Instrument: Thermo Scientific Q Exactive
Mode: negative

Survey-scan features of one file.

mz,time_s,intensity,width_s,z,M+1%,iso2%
184.092,837,1.9e5,28,-,-,-
192.957,837,1.7e5,17,-,-,-
157.058,837,1.5e5,8,-,-,-
779.962,837,1.4e5,9,-,-,-
289.995,837,1.4e5,12,-,-,-
396.979,837,1.2e5,14,-,-,-
495.942,837,1.2e5,9,-,-,-
255.095,837,1.1e5,8,-,-,-
356.922,837,1.1e5,12,-,-,-
354.925,839,6.7e5,14,-,-,-
134.943,839,6.5e5,15,-,-,-
212.957,839,5.7e5,14,-,-,-
686.811,839,4.8e5,10,1,14,60
256.947,839,4.1e5,14,-,-,-
646.875,839,3.8e5,10,-,-,-
444.032,839,3.7e5,12,-,-,-
648.852,839,3.7e5,10,-,-,-
159.965,839,3.6e5,20,-,-,-
97.977,839,3.0e5,15,-,-,-
552.875,839,3.0e5,10,-,-,-
299.002,839,2.6e5,17,-,-,-
356.940,839,2.3e5,10,-,-,-
604.864,839,2.0e5,10,-,-,-
160.949,839,1.9e5,14,-,-,-
328.900,839,1.6e5,14,-,-,-
236.861,839,1.5e5,14,-,-,-
448.846,839,1.5e5,10,-,-,-
542.009,839,1.4e5,10,-,-,-
116.978,839,1.3e5,10,-,-,-
338.929,839,1.2e5,10,-,-,-
651.095,839,1.2e5,7,-,-,-
454.918,839,1.1e5,8,-,-,-
412.907,839,1.1e5,6,-,-,-
550.877,840,7.4e5,12,-,-,-
96.929,840,6.7e5,7,-,-,-
588.833,840,6.4e5,10,-,-,-
430.844,840,5.4e5,7,-,-,-
137.996,840,5.3e5,17,-,-,-
96.990,840,4.2e5,7,-,-,-
526.823,840,4.0e5,7,-,-,-
232.884,840,3.9e5,8,-,-,-
484.813,840,3.7e5,7,-,-,-
613.139,840,2.8e5,10,-,-,-
386.836,840,2.7e5,7,-,-,-
624.800,840,2.6e5,7,-,-,-
590.832,840,2.5e5,10,-,-,-
394.859,840,2.5e5,14,-,-,-
492.835,840,2.5e5,10,-,-,-
468.781,840,2.1e5,7,-,-,-
650.853,840,2.0e5,10,-,-,-
288.859,840,1.9e5,7,-,-,-
401.130,840,1.8e5,12,-,-,-
341.109,840,1.6e5,10,-,-,-
296.882,840,1.5e5,14,-,-,-
254.838,840,1.4e5,14,-,-,-
116.959,840,1.4e5,12,-,-,-
430.826,840,1.2e5,7,-,-,-
590.812,840,1.2e5,12,-,-,-
334.838,840,1.1e5,15,-,-,-
366.924,840,1.1e5,10,-,-,-
171.006,842,5.2e5,11,-,-,-
174.016,842,4.6e5,11,-,-,-
98.964,842,3.3e5,8,-,-,-
252.892,842,3.2e5,15,-,-,-
350.869,842,3.1e5,12,-,-,-
234.891,842,3.1e5,8,-,-,-
97.959,842,3.0e5,10,-,-,-
134.916,842,2.6e5,8,-,-,-
274.177,842,2.5e5,8,-,-,-
79.957,842,1.5e5,10,-,-,-
388.912,842,1.1e5,14,-,-,-
392.017,844,6.8e5,7,-,-,-
609.023,844,6.7e5,7,-,-,-
96.991,844,4.2e5,7,-,-,-
798.032,844,3.2e5,7,-,-,-
700.980,844,3.1e5,7,-,-,-
858.055,844,2.9e5,7,-,-,-
568.057,844,2.9e5,14,-,-,-
700.056,844,2.6e5,7,-,-,-
398.025,844,1.9e5,9,-,-,-
242.070,844,1.3e5,7,-,-,-
342.016,844,1.1e5,10,-,-,-
540.052,845,8.2e5,8,1,17,-
300.049,845,7.2e5,8,-,-,-
314.896,845,4.6e5,7,-,-,-
216.919,845,4.2e5,8,-,-,-
252.485,845,4.1e5,8,-,-,-
375.038,845,4.0e5,6,-,-,-
376.022,845,3.8e5,6,-,-,-
490.914,845,2.8e5,8,-,-,-
304.061,845,2.7e5,8,-,-,-
505.978,845,2.2e5,7,-,-,-
532.924,845,2.1e5,10,-,-,-
154.001,845,2.0e5,10,-,-,-
155.059,845,1.8e5,11,-,-,-
196.074,845,1.7e5,7,-,-,-
136.051,845,1.7e5,8,-,-,-
99.926,845,1.6e5,8,-,-,-
196.054,845,1.2e5,5,-,-,-
392.937,847,8.5e5,8,-,-,-
434.947,847,8.0e5,8,-,-,-
94.980,847,7.0e5,41,-,-,-
463.977,847,5.7e5,6,-,-,-
376.906,847,5.1e5,7,-,-,-
474.940,847,4.1e5,6,-,-,-
587.029,847,3.9e5,9,-,-,-
328.058,847,3.7e5,12,-,-,-
298.922,847,3.1e5,6,-,-,-
284.098,847,2.9e5,8,-,-,-
128.035,847,2.8e5,15,-,-,-
196.994,847,2.8e5,12,-,-,-
296.958,847,2.2e5,6,-,-,-
842.081,847,2.0e5,6,-,-,-
436.946,847,1.9e5,6,-,-,-
593.049,847,1.7e5,6,-,-,-
685.006,847,1.5e5,6,-,-,-
251.989,847,1.3e5,6,-,-,-
267.090,847,1.2e5,17,-,-,-
225.061,847,1.2e5,6,-,-,-
196.983,848,7.2e5,9,-,-,-
360.932,848,5.7e5,6,-,-,-
120.016,848,5.6e5,33,-,-,-
442.935,848,5.1e5,6,-,-,-
200.945,848,4.4e5,8,-,-,-
87.009,848,3.8e5,11,-,-,-
516.950,848,3.7e5,7,-,-,-
180.037,848,3.6e5,31,-,-,-
359.064,848,3.5e5,8,-,-,-
197.048,848,3.1e5,27,-,-,-
360.048,848,3.0e5,7,-,-,-
125.024,848,2.8e5,7,-,-,-
261.059,848,2.5e5,7,-,-,-
545.980,848,2.4e5,8,-,-,-
215.032,848,2.3e5,7,-,-,-
684.083,848,2.0e5,6,-,-,-
220.944,848,1.9e5,6,-,-,-
176.983,848,1.7e5,11,-,-,-
76.970,848,1.6e5,12,-,-,-
287.100,848,1.4e5,7,-,-,-
162.893,848,1.3e5,7,-,-,-
236.065,850,8.7e5,19,-,-,-
458.966,850,8.3e5,8,-,-,-
448.003,850,8.2e5,12,-,-,-
122.022,850,5.8e5,21,-,-,-
275.125,850,5.4e5,8,-,-,-
180.041,850,4.4e5,27,-,-,-
524.937,850,4.2e5,7,-,-,-
297.106,850,3.5e5,7,-,-,-
181.035,850,3.2e5,22,-,-,-
622.915,850,2.8e5,6,-,-,-
415.062,850,2.5e5,6,-,-,-
156.028,850,2.4e5,12,-,-,-
137.027,850,2.2e5,16,-,-,-
117.928,850,1.9e5,15,-,-,-
826.107,850,1.9e5,6,-,-,-
302.947,850,1.9e5,7,-,-,-
265.074,850,1.8e5,22,-,-,-
460.963,850,1.7e5,6,-,-,-
258.047,850,1.6e5,5,-,-,-
382.030,850,1.3e5,6,-,-,-
584.958,850,1.2e5,8,-,-,-
215.015,850,1.1e5,21,-,-,-
413.170,851,8.1e5,13,-,-,-
200.054,851,7.1e5,17,-,-,-
606.940,851,6.1e5,5,-,-,-
688.944,851,6.0e5,7,-,-,-
353.149,851,6.0e5,13,-,-,-
530.006,851,5.6e5,10,-,-,-
579.027,851,5.0e5,5,-,-,-
601.008,851,5.0e5,5,-,-,-
445.053,851,3.9e5,7,-,-,-
535.083,851,3.6e5,6,-,-,-
598.954,851,3.5e5,8,-,-,-
540.969,851,3.3e5,5,-,-,-
435.151,851,3.3e5,8,-,-,-
770.947,851,3.2e5,7,-,-,-
201.020,851,2.7e5,12,-,-,-
286.973,851,2.5e5,7,-,-,-
410.061,851,2.4e5,8,-,-,-
612.009,851,2.4e5,8,-,-,-
546.074,851,2.4e5,7,-,-,-
268.041,851,2.3e5,10,-,-,-
236.015,851,2.3e5,11,-,-,-
318.068,851,2.2e5,12,-,-,-
712.961,851,2.2e5,6,-,-,-
467.034,851,2.1e5,7,-,-,-
630.960,851,2.1e5,5,-,-,-
557.065,851,2.1e5,7,-,-,-
466.953,851,2.1e5,7,-,-,-
319.088,851,2.1e5,7,-,-,-
351.993,851,1.9e5,4,-,-,-
412.166,851,1.9e5,7,-,-,-
762.960,851,1.8e5,6,-,-,-
204.970,851,1.8e5,8,-,-,-
227.065,851,1.5e5,8,-,-,-
236.999,851,1.5e5,5,-,-,-
282.056,851,1.4e5,12,-,-,-
341.025,851,1.4e5,6,-,-,-
526.990,851,1.3e5,5,-,-,-
524.994,853,8.6e5,9,-,-,-
